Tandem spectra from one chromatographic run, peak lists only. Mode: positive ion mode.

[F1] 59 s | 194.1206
84.9589=28
96.0502=10
96.9981=9
97.9931=12
98.0577=8
107.0492=58
108.0543=10
110.9432=10
116.9310=10
117.0125=9
118.9386=21
135.0430=100
136.0461=17
160.9088=11

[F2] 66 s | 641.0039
115.0410=35
194.0533=24
406.0212=27
450.0910=34
471.3676=25
485.9622=42
500.8643=25
517.9988=49
575.8710=27
600.7103=29
602.0339=100
603.0207=27
604.0298=26
622.0300=48

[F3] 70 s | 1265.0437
157.0829=7
641.2238=11
644.0119=100
645.0106=10
664.0123=4
721.1559=7
808.7078=4
835.7502=6
897.7374=4
962.5841=7
1022.4794=4
1082.5216=9

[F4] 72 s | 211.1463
80.9416=13
84.9591=100
97.9569=11
98.9747=12
105.0315=19
115.0556=9
134.9407=10
135.9449=10
136.0550=11
138.1261=14
144.9704=10
158.9696=25
176.9916=12
207.8768=10

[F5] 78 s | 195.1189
84.9370=11
88.9577=11
95.9321=14
107.0487=49
108.0553=10
123.0261=10
128.0145=8
135.0440=100
140.9533=12
145.0277=8
152.9535=8
154.9864=9
164.9761=9
168.9280=10

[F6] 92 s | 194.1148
80.9908=6
84.9575=7
89.0387=8
97.0303=6
98.0613=6
104.9496=8
107.0479=63
108.0511=13
116.9311=6
130.9956=11
135.0432=100
135.0978=8
136.0457=16
168.9289=10

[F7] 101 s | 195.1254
84.9587=12
91.0528=7
107.0487=49
108.0542=6
108.9597=10
118.9029=7
124.0368=10
135.0437=100
136.0466=11
141.9689=10
168.9217=9
170.0265=8
186.9357=7
195.1218=7

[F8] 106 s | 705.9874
83.0191=8
344.8735=6
372.3927=7
376.0905=7
528.5712=11
551.8302=8
592.8322=6
602.0319=11
603.0193=6
625.2101=12
644.0076=100
644.7806=7
645.0195=6
705.9922=27

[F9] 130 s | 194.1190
84.9375=8
98.0600=15
107.0497=100
118.9771=9
135.0436=61
136.0493=33
144.9281=7
145.9646=8
152.9514=8
153.9693=9
160.9171=8
178.0757=8
182.0716=7
194.1192=10

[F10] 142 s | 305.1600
84.0829=20
85.0825=8
116.9849=7
120.0868=10
136.9938=7
141.9952=9
175.1193=8
219.1378=8
232.9648=15
244.1087=10
245.1328=8
251.1542=8
298.9042=7
305.1573=100

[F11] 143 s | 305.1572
84.0818=49
84.9588=22
86.0595=13
95.0826=11
129.0217=11
165.0219=14
211.8773=14
215.9635=14
225.1193=11
236.9014=11
241.0906=15
257.8822=12
261.0462=19
305.1566=100

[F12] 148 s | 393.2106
84.9580=7
98.9744=6
245.0223=6
246.9041=6
247.0503=6
270.9089=6
280.9434=5
290.9996=8
306.9975=6
312.8765=8
316.8374=6
334.8802=6
347.0500=5
393.2084=100

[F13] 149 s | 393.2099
84.0795=7
109.0992=6
125.0363=6
131.1165=7
132.9871=6
167.0483=6
215.9619=6
281.1388=7
303.1974=7
305.1642=9
307.9212=7
331.9822=6
371.9748=7
393.2130=100

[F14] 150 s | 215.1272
84.9595=100
95.0874=8
123.9593=10
130.9329=9
131.9299=14
136.0888=14
138.9996=9
148.9410=7
149.9432=14
155.0693=10
157.0234=9
165.0250=8
167.9589=10
175.0257=10

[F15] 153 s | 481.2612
80.9503=10
133.0622=8
155.1163=6
254.0067=7
270.1468=11
317.8881=8
318.1546=6
351.8493=7
360.9448=11
369.2429=6
397.2635=6
407.4535=7
415.0056=7
481.2628=100

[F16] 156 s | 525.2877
125.0207=8
169.1339=8
257.0110=8
266.1468=10
288.9298=12
294.9798=11
338.1026=8
374.8744=9
382.4163=12
401.3913=11
423.3001=10
460.1914=8
501.3010=10
525.2831=100

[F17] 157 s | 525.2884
159.0912=7
230.0581=9
242.0907=10
294.1579=8
294.9002=8
299.0418=11
310.9349=10
315.1506=7
338.8192=8
390.8961=10
409.2598=7
416.9497=8
463.2357=11
525.2894=100

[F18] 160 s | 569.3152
129.1009=10
135.0005=7
169.1029=14
222.9350=9
248.9036=7
282.9820=7
344.0793=7
353.8078=7
373.9938=12
406.9372=7
414.3348=7
463.1440=7
500.3107=7
569.3123=100

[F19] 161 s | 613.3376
80.9471=15
84.0810=17
176.9557=9
187.1057=9
228.9372=8
292.8454=8
429.2539=9
432.8214=8
472.9367=9
493.1359=9
505.7593=8
545.9644=9
558.0180=10
613.3428=100

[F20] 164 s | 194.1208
76.9290=14
77.0401=19
79.0499=14
105.0428=14
107.0490=82
133.0065=7
135.0437=100
136.0478=18
151.9134=8
168.9222=7
171.0337=8
172.0215=7
179.9687=9
194.1172=25

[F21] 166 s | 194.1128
79.0525=7
81.0712=7
95.0466=7
107.0502=16
111.9454=7
135.0430=100
136.0463=13
136.9313=5
142.0157=9
167.1140=14
169.9990=7
175.9150=7
177.1015=9
194.1156=8

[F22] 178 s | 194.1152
84.9572=4
98.9849=6
107.0501=37
108.0511=9
111.0070=7
122.0182=5
124.9599=8
130.0195=6
135.0443=100
135.1203=5
136.0459=12
150.1007=5
155.9179=7
179.0586=6

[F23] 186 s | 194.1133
91.0580=7
105.9590=9
107.0486=49
108.0524=9
109.9277=9
121.0728=7
130.0677=9
132.0100=11
135.0433=100
135.0903=8
142.0353=8
142.9989=9
148.9021=9
149.0134=8

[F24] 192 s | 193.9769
82.9292=5
84.9586=5
95.0375=5
99.9892=4
107.0483=26
126.9739=8
132.0012=5
135.0439=100
135.1160=4
136.0480=5
139.0481=5
149.0578=7
155.9721=4
176.8995=4

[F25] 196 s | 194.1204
105.0680=8
107.0495=55
107.9276=6
113.9925=6
118.9423=6
119.0797=6
135.0444=100
139.8905=6
153.1135=8
165.0057=6
169.0337=6
170.9624=8
180.9695=7
194.1188=20

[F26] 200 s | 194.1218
77.0427=9
81.9366=6
82.9608=9
96.9356=6
98.0592=6
103.0519=11
106.9631=6
107.0482=68
109.9300=6
112.9908=6
135.0448=100
136.0479=11
144.9601=9
185.0943=7

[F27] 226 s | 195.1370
79.0586=7
79.9643=6
84.9587=13
95.0483=7
99.0620=5
107.0499=43
109.1025=6
124.1146=6
135.0432=100
136.0505=16
137.0463=5
141.8919=5
154.0725=8
179.9700=5

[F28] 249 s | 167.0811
84.9602=100
93.0727=7
103.0544=4
109.0827=8
120.0788=9
120.9797=11
128.9929=11
149.0689=6
150.1108=5

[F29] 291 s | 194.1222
79.0557=7
85.9441=5
90.9015=5
92.0228=5
100.0256=5
107.0486=100
116.0120=7
118.9099=6
134.9365=10
135.0436=71
136.0533=20
146.0203=6
151.0852=5
170.9623=6

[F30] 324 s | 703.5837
86.0951=8
138.9078=7
161.0209=8
176.0367=8
184.0739=100
274.9372=7
290.9631=13
292.1661=7
317.8710=6
358.8274=9
444.8770=9
572.9911=6
593.5678=6
644.0099=22

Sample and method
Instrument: maXis
Run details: run type: blank; method: polar C18 reverse phase, positive ESI, maXis Q-ToF
Project: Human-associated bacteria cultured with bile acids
